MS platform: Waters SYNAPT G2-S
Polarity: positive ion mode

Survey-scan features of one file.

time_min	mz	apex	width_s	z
3.88	112.052	1.1e2	11	-
3.90	181.932	2.8e2	13	-
3.90	179.918	2.0e2	7	-
3.90	115.968	9.0e1	7	-
3.91	209.927	3.1e2	12	-
3.91	153.912	1.7e2	25	-
3.91	193.906	1.5e2	11	-
3.91	191.143	1.4e2	27	-
3.91	296.904	1.2e2	6	-
3.93	98.971	2.3e2	7	-
3.93	234.932	1.6e2	11	-
3.93	196.002	1.1e2	6	-
3.93	281.099	1.0e2	12	-
3.93	216.101	5.6e1	6	-
3.94	189.936	2.5e2	19	-
3.94	139.964	2.3e2	6	-
3.94	190.934	2.3e2	11	-
3.94	218.929	2.2e2	5	-
3.94	118.086	2.0e2	23	-
3.94	140.967	1.4e2	11	-
3.94	262.857	1.4e2	5	-
3.94	109.969	1.1e2	7	-
3.94	130.009	1.0e2	10	-
3.94	229.139	9.7e1	9	-
3.94	194.953	8.7e1	6	-
3.94	140.093	8.2e1	7	-
3.96	156.042	2.8e2	11	-
3.96	126.987	2.7e2	5	-
3.96	98.984	1.8e2	5	-
3.96	270.884	1.7e2	8	-
3.96	185.891	1.5e2	7	-
3.96	200.146	1.4e2	9	-
3.96	122.059	1.3e2	14	-
3.97	194.117	5.6e2	7	-
3.97	213.887	2.2e2	9	-
3.97	280.092	2.2e2	6	-
3.97	184.883	2.2e2	7	-
3.97	140.961	1.3e2	14	-
3.97	171.927	1.2e2	9	-
3.97	145.954	1.2e2	10	-
4.00	214.916	3.6e2	10	-
4.00	130.065	1.3e2	4	-
4.00	293.108	7.4e1	12	-
4.01	217.103	1.7e2	5	-
4.01	125.986	1.6e2	11	-
4.01	101.962	1.4e2	8	-
4.01	192.159	1.1e2	11	-
4.02	275.887	1.8e2	13	-
4.02	70.942	1.4e2	20	-
4.02	301.073	1.3e2	13	-
4.02	269.918	7.8e1	13	-
4.03	167.916	1.2e2	8	-
4.03	193.945	1.1e2	7	-
4.03	112.970	8.9e1	12	-
4.04	161.013	1.9e2	8	-
4.04	428.033	7.3e1	8	-
4.06	104.008	4.2e2	28	-
4.06	272.879	1.6e2	9	-
4.06	200.143	1.3e2	14	-
4.06	134.942	1.2e2	17	-
4.06	259.892	1.1e2	8	-
4.07	141.934	1.9e2	15	-
4.07	413.263	1.6e2	18	-
4.07	142.959	1.6e2	7	-
4.07	174.126	8.8e1	7	-
4.10	201.887	2.7e2	4	-
4.10	236.938	1.7e2	12	-
4.10	163.041	1.4e2	5	-
4.10	209.981	1.0e2	16	-
4.11	184.885	3.1e2	7	-
4.11	98.985	2.9e2	5	-
4.11	141.001	2.3e2	4	-
4.11	279.863	1.8e2	13	-
4.11	201.863	1.3e2	9	-
4.11	260.933	9.4e1	7	-
4.11	204.961	9.4e1	6	-
4.12	624.634	1.4e2	11	-
4.12	110.009	1.0e2	5	-
4.14	86.018	2.3e2	6	-
4.14	156.041	2.2e2	9	-
4.14	242.890	1.3e2	8	-
4.14	114.962	1.3e2	12	-
4.14	302.075	1.1e2	6	-
4.15	348.072	2.1e2	10	-
4.15	194.937	1.6e2	11	-
4.15	133.927	1.1e2	12	-
4.17	149.023	1.9e2	19	-
4.17	363.552	8.9e1	7	-
4.17	94.961	1.6e2	24	-
4.17	179.063	1.3e2	5	-
4.17	261.907	1.2e2	7	-
4.21	230.889	4.9e2	11	-
4.21	141.983	3.8e2	9	-
4.21	130.008	2.4e2	10	-
4.21	145.955	1.4e2	7	-
4.21	96.971	1.0e2	15	-
4.21	160.963	9.8e1	7	-
4.22	116.975	2.2e2	12	-
4.22	92.966	1.9e2	15	-
4.22	103.956	1.1e2	16	-
4.23	143.959	2.8e2	10	-
4.23	177.957	1.4e2	22	-
4.23	196.000	9.6e1	12	-
4.23	176.981	6.4e1	4	-
4.24	309.851	1.1e2	6	-
4.25	183.113	2.2e2	28	-
4.25	258.883	1.6e2	5	-
4.25	247.891	1.5e2	5	-
4.25	307.858	1.5e2	12	-
4.27	163.037	1.0e2	6	-
4.27	135.988	8.8e1	6	-
4.27	70.942	8.4e1	4	-
4.27	290.857	8.1e1	5	-
4.28	219.052	1.3e2	6	-
4.30	217.103	4.9e2	6	-
4.30	348.068	1.8e2	12	-
4.30	275.887	1.6e2	10	-
4.30	189.938	1.1e2	7	-
4.31	173.078	6.7e2	13	-
4.31	268.910	3.4e2	17	-
4.31	183.921	1.6e2	7	-
4.31	158.961	1.5e2	9	-
4.31	250.952	1.2e2	10	-
4.31	136.921	7.6e1	7	-
4.32	142.964	2.6e2	16	-
4.32	371.539	1.8e2	6	-
4.32	103.956	1.7e2	9	-
4.32	213.886	1.5e2	3	-
4.32	301.076	1.3e2	4	-
4.32	229.140	1.2e2	7	-
4.33	156.042	2.9e2	9	-
4.33	280.872	1.3e2	7	-
4.34	95.974	2.6e2	14	-
4.34	219.934	1.7e2	3	-
4.34	112.971	1.6e2	8	-
4.34	302.821	1.5e2	4	-
4.34	156.889	1.4e2	7	-
4.34	197.127	1.4e2	5	-
4.34	428.035	1.1e2	10	-
4.34	88.014	1.0e2	6	-
4.36	214.919	2.8e2	5	-
4.36	124.955	2.5e2	8	-
4.36	101.965	2.0e2	3	-
4.36	413.262	1.6e2	8	-
4.36	145.035	1.3e2	7	-
4.36	158.003	1.4e2	4	-
4.36	141.935	1.4e2	5	-
4.36	90.977	1.2e2	8	-
4.36	268.908	4.3e2	6	-
4.36	222.957	1.7e2	8	-
4.36	172.976	1.7e2	24	-
4.36	201.864	1.4e2	10	-
4.36	86.018	1.1e2	8	-
4.36	168.953	9.2e1	4	-
4.36	616.647	7.8e1	2	-
4.38	181.932	3.7e2	5	-
4.38	262.857	1.7e2	8	-
4.38	170.098	1.3e2	7	-
4.38	150.914	9.5e1	3	-
4.38	213.889	2.5e2	8	-
4.38	199.180	2.2e2	6	-
4.38	125.984	1.8e2	8	-
4.38	210.933	1.6e2	8	-
4.38	302.818	1.4e2	6	-
4.38	194.951	1.3e2	12	-
4.38	140.993	1.2e2	15	-
4.38	176.982	1.2e2	4	-
4.38	195.933	1.2e2	6	-
4.38	142.959	1.1e2	6	-
4.38	191.140	9.4e1	8	-
4.38	185.893	8.1e1	5	-
4.38	189.934	7.8e1	2	-
4.39	94.965	3.1e2	8	-
4.43	218.928	2.1e2	10	-
4.43	208.942	2.1e2	15	-
4.43	175.919	1.9e2	7	-
4.43	98.984	1.5e2	16	-
4.43	117.934	1.4e2	15	-
4.43	195.925	9.5e1	7	-
4.44	102.013	3.4e2	9	-
4.44	171.149	3.0e2	7	-
4.44	166.959	2.1e2	5	-
4.44	261.908	1.1e2	3	-
4.45	111.968	2.8e2	26	-
4.45	179.918	1.4e2	1	-
4.45	301.073	1.8e2	11	-
4.45	189.937	1.2e2	8	-
4.45	142.965	3.5e2	5	-
4.45	151.922	3.1e2	7	-
4.45	201.887	2.5e2	11	-
4.45	161.096	2.2e2	19	-
4.45	155.974	1.6e2	9	-
4.46	214.916	4.1e2	3	-
4.46	392.816	1.2e2	5	-
4.46	234.929	1.1e2	4	-
4.46	790.333	1.0e2	6	-
4.46	86.952	7.2e1	6	-
4.47	170.977	3.1e2	10	-
4.47	624.636	1.6e2	6	-
4.47	110.009	1.1e2	5	-
4.48	135.992	2.0e2	3	-
4.48	181.108	6.9e1	4	-
4.49	363.553	2.2e2	12	-
4.49	429.238	1.9e2	4	-
4.49	173.869	9.5e1	8	-
4.50	241.883	3.9e2	15	-
4.50	246.861	3.9e2	5	-
4.50	258.885	3.1e2	15	-
4.50	95.973	2.4e2	6	-
4.50	179.928	2.4e2	13	-
4.50	262.858	2.0e2	3	-
4.50	279.863	1.8e2	4	-
4.50	96.972	1.2e2	4	-
4.52	125.986	2.4e2	9	-
4.52	233.914	1.3e2	6	-
4.52	125.972	1.3e2	11	-
4.52	275.886	1.3e2	5	-
4.52	208.912	1.0e2	7	-
4.53	98.971	2.4e2	5	-
4.53	250.898	9.9e1	8	-
4.54	223.907	1.8e2	7	-
4.54	236.938	1.7e2	6	-
4.54	143.960	1.6e2	11	-
4.54	124.956	1.6e2	4	-
4.54	213.887	1.5e2	11	-
4.54	269.910	1.3e2	6	-
4.55	194.932	2.2e2	8	-
4.55	133.067	9.4e1	4	-
4.55	90.977	9.2e1	6	-
4.55	154.984	8.6e1	6	-
4.55	118.086	2.6e2	9	-
4.55	624.136	2.4e2	1	-
4.55	222.959	1.7e2	12	-
4.55	159.057	1.6e2	6	-
4.55	112.968	1.5e2	18	-
4.55	101.965	1.4e2	11	-
4.55	243.883	1.2e2	8	-
4.55	173.929	1.0e2	3	-
4.56	230.890	4.7e2	15	-
4.56	218.108	2.4e2	5	-
4.56	89.940	1.7e2	8	-
4.56	195.929	1.3e2	13	-
4.57	191.143	2.2e2	6	-
4.57	112.956	3.5e2	7	-
4.57	152.979	2.0e2	2	-
4.57	194.937	1.7e2	13	-
4.57	242.888	1.4e2	21	-
4.59	94.966	4.0e2	5	-
4.59	142.962	2.7e2	2	-
4.59	131.950	2.6e2	7	-
4.59	186.898	2.2e2	7	-
4.59	131.929	2.2e2	11	-
4.59	156.041	2.0e2	9	-
4.59	192.939	2.0e2	13	-
4.60	157.083	3.5e2	14	-
4.60	140.069	2.6e2	6	-
4.60	395.674	1.9e2	9	-
4.60	790.338	9.1e1	9	-
4.64	182.961	2.9e2	20	-
4.64	100.958	2.5e2	6	-
4.65	218.929	1.7e2	5	-
4.65	138.963	1.5e2	28	-
4.65	131.083	1.1e2	8	-
4.65	269.877	1.0e2	8	-
4.65	114.985	8.4e1	7	-
4.66	167.918	1.8e2	9	-
4.66	196.915	1.8e2	2	-
4.67	126.973	2.4e2	8	-
4.67	175.919	2.3e2	9	-
4.67	247.891	1.5e2	12	-
4.67	127.955	1.3e2	8	-
4.67	199.179	1.1e2	8	-
4.68	348.067	5.2e2	12	-
4.68	99.969	3.7e2	15	-
4.68	151.925	1.8e2	8	-
4.68	200.146	1.4e2	4	-
4.68	124.973	1.2e2	10	-
4.69	130.967	3.2e2	14	-
4.69	344.581	2.0e2	11	-
4.69	268.878	8.4e1	5	-
4.69	94.961	1.1e2	3	-
4.70	309.937	1.9e2	3	-
4.70	130.065	1.8e2	6	-
4.70	269.914	1.2e2	6	-
4.71	195.911	6.6e2	5	-
4.71	98.970	2.4e2	6	-
4.71	179.064	1.2e2	7	-
4.72	689.155	1.9e2	2	-
4.72	191.935	1.4e2	8	-
4.72	109.971	9.9e1	3	-
4.72	154.981	9.8e1	17	-
4.72	102.013	4.8e2	5	-
4.72	214.916	4.0e2	10	-
4.72	153.909	1.3e2	5	-
4.72	152.055	1.3e2	3	-
4.73	192.948	4.0e2	4	-
4.73	156.040	2.4e2	6	-
4.73	624.129	1.8e2	11	-
4.73	275.886	1.7e2	3	-
4.75	616.648	1.8e2	17	-
4.76	161.011	2.4e2	8	-
4.76	250.954	1.4e2	4	-
4.77	139.989	5.6e2	5	-
4.77	194.936	3.6e2	11	-
4.77	94.965	2.8e2	6	-
4.77	141.000	2.8e2	4	-
4.77	92.967	1.8e2	11	-
4.77	122.097	1.6e2	6	-
4.77	140.966	1.5e2	10	-
4.77	122.060	1.4e2	18	-
4.77	191.141	1.3e2	10	-
4.79	390.007	2.8e2	8	-
4.79	131.930	2.7e2	7	-
4.79	197.128	2.4e2	19	-
4.79	301.073	2.0e2	30	-
4.79	156.889	1.8e2	2	-
4.79	179.916	1.5e2	8	-
4.79	70.942	8.6e1	5	-
4.79	223.907	1.7e2	9	-
4.79	218.928	1.1e2	8	-
4.80	166.959	1.7e2	5	-
4.80	101.964	1.7e2	20	-
4.80	109.970	1.6e2	7	-
4.80	279.863	1.6e2	13	-
4.80	624.625	1.6e2	8	-
4.80	183.116	1.1e2	6	-
4.80	177.126	9.8e1	9	-
4.80	125.106	9.2e1	9	-
4.81	624.636	3.6e2	5	-
4.81	171.148	3.4e2	9	-
4.81	261.128	2.8e2	13	-
4.81	624.131	2.6e2	8	-
4.81	141.003	2.5e2	5	-
4.81	790.341	2.5e2	5	-
4.81	195.121	2.2e2	12	-
4.81	275.890	1.3e2	5	-
4.81	97.028	1.0e2	9	-
4.81	152.979	9.9e1	13	-
4.84	280.097	4.1e2	9	-
4.84	144.079	2.9e2	9	-
4.84	372.039	1.3e2	7	-
4.85	218.107	3.0e2	10	-
4.85	397.996	2.0e2	5	-
4.85	261.906	1.9e2	9	-
4.86	345.081	2.2e2	2	-
4.86	155.974	1.2e2	9	-
4.87	262.856	1.8e2	12	-
4.87	233.912	9.8e1	3	-
4.88	138.971	3.1e2	7	-
4.88	218.867	3.1e2	8	-
4.88	98.970	3.0e2	11	-
4.88	184.881	1.0e2	6	-
4.90	688.152	6.5e2	16	-
4.90	208.944	2.0e2	14	-
4.90	413.264	1.4e2	14	-
4.90	512.094	1.4e2	12	-
4.90	112.967	1.0e2	7	-
4.90	145.035	1.0e2	22	-
4.90	330.056	8.4e1	4	-
4.91	141.935	1.5e2	5	-
4.91	197.893	1.0e2	5	-
4.91	200.143	9.6e1	6	-
4.91	184.884	3.0e2	8	-
4.91	201.887	2.9e2	11	-
4.91	173.929	1.3e2	3	-
4.93	258.884	3.9e2	4	-
4.93	131.930	2.5e2	4	-
4.93	140.068	1.5e2	4	-
4.93	115.964	8.7e1	6	-
4.94	118.085	3.0e2	3	-
4.94	191.144	2.0e2	4	-
4.94	175.917	1.4e2	9	-
4.95	209.925	3.0e2	10	-
4.95	112.050	1.6e2	10	-
4.95	93.974	1.2e2	3	-
4.95	70.941	1.1e2	6	-
4.97	371.537	5.4e2	2	-
4.97	183.112	2.3e2	8	-
4.97	187.094	1.7e2	4	-
4.97	55.934	1.4e2	4	-
4.97	104.008	5.1e2	24	-
4.97	624.127	3.1e2	3	-
4.97	124.956	2.4e2	3	-
4.97	222.958	1.9e2	12	-
4.97	236.938	1.8e2	13	-
4.97	114.961	1.3e2	5	-
4.97	250.954	9.3e1	9	-
4.97	99.969	2.7e2	4	-
4.97	223.906	2.4e2	9	-
4.97	597.672	2.2e2	7	-
4.97	218.926	2.1e2	8	-
4.97	109.968	1.2e2	8	-
4.98	363.551	4.2e2	5	-
4.98	194.117	4.1e2	2	-
4.98	182.962	2.9e2	5	-
4.98	173.048	2.5e2	9	-
4.98	247.892	1.7e2	5	-
4.98	177.957	1.1e2	8	-
4.98	229.141	1.0e2	5	-
4.98	161.095	7.1e1	7	-
